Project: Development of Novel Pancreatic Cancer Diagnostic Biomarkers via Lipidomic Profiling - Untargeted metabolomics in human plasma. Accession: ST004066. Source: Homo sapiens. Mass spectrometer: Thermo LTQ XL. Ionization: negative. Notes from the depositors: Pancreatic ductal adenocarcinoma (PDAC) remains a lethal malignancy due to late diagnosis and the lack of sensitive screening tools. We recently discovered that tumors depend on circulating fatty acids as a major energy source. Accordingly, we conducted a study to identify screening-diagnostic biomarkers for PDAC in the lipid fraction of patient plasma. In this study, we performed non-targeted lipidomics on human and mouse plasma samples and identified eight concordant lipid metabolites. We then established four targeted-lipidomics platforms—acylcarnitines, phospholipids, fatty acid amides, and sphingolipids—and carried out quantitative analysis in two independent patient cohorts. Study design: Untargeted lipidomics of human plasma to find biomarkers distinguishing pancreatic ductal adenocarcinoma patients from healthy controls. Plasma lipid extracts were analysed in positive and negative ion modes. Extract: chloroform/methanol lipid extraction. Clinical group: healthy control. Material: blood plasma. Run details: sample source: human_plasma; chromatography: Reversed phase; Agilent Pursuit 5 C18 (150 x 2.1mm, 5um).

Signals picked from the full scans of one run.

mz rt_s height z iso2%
157.0 750 2.4e4 - -
215.2 752 2.3e4 - -
243.2 753 2.3e4 - -
159.1 754 2.4e4 - -
859.7 760 5.6e4 1 -
145.1 760 2.8e4 - -
138.0 760 2.1e4 - -
243.2 773 2.2e4 - -
694.6 791 8.9e4 1 -
684.6 791 8.4e4 1 -
711.6 791 3.2e4 - -
145.1 802 2.1e4 - -
229.2 810 2.1e4 - -
157.0 821 2.4e4 - -
119.9 840 2.5e4 - -
157.0 840 2.3e4 - -
201.1 850 2.6e4 - -
187.1 860 3.1e4 - -
157.0 860 2.2e4 - -
201.1 885 2.0e4 - -
157.0 902 2.4e4 - -
157.0 916 2.1e4 - -
157.0 936 2.4e4 - -
201.1 968 2.1e4 - -
201.1 978 2.2e4 - -
201.1 991 2.3e4 - -
201.1 1003 2.2e4 - -
147.0 1023 1.2e5 - -
139.0 1023 3.3e4 - -
228.9 1029 2.5e4 - -
119.9 1030 6.2e4 - -
130.9 1030 3.5e4 - -
105.0 1043 5.8e4 - -
170.9 1043 6.4e4 - -
306.9 1045 7.8e4 - -
249.0 1048 4.3e5 - -
316.9 1048 2.1e5 - -
295.0 1048 1.6e5 - -
310.9 1048 1.3e5 - -
238.9 1048 1.3e5 - -
